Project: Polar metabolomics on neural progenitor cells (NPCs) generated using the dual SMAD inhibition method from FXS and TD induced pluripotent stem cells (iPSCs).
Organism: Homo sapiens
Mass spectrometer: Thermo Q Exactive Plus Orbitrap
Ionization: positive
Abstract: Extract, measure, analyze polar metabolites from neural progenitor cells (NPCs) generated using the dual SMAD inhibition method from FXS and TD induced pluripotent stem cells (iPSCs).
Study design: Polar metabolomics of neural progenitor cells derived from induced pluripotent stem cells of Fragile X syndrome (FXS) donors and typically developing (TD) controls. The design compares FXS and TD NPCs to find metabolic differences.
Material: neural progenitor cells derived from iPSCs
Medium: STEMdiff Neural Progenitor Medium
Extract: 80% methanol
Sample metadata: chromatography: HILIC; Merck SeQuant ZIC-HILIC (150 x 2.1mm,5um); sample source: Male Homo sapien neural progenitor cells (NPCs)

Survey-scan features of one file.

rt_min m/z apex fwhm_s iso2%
13.93 129.070 4.7e4 62 -
13.93 138.103 4.7e4 153 -
13.93 142.052 4.0e4 10 -
13.93 142.061 3.8e4 7 -
13.93 183.975 3.6e4 9 -
13.93 183.149 3.6e4 52 -
13.98 222.149 4.5e4 48 -
13.98 195.974 3.6e4 27 -
14.00 175.113 7.2e4 32 -
14.00 115.076 4.3e4 20 -
14.00 150.066 4.0e4 25 -
14.00 85.040 3.3e4 14 -
14.02 238.180 4.7e4 108 -
14.02 244.902 3.8e4 79 -
14.02 148.061 3.2e4 12 -
14.05 389.345 4.7e4 157 -
14.05 226.180 4.2e4 26 -
14.05 300.892 4.0e4 14 -
14.07 254.175 4.5e4 40 -
14.07 88.096 4.3e4 20 -
14.07 193.095 4.2e4 14 -
14.07 162.929 4.2e4 23 -
14.07 204.123 3.9e4 22 -
14.07 159.100 3.8e4 17 -
14.10 160.181 5.4e4 39 -
14.10 153.066 4.0e4 71 -
14.10 123.051 3.7e4 7 -
14.10 101.035 3.2e4 12 -
14.10 196.126 3.2e4 9 -
14.12 176.092 3.6e4 6 -
14.14 171.157 4.6e4 19 -
14.14 226.904 4.2e4 42 -
14.14 125.096 4.0e4 36 -
14.14 185.129 3.8e4 9 -
14.17 75.094 5.5e4 58 -
14.17 163.033 4.1e4 55 -
14.17 142.061 4.0e4 12 -
14.17 218.139 3.7e4 32 -
14.17 257.153 3.6e4 22 -
14.19 162.076 4.9e4 99 -
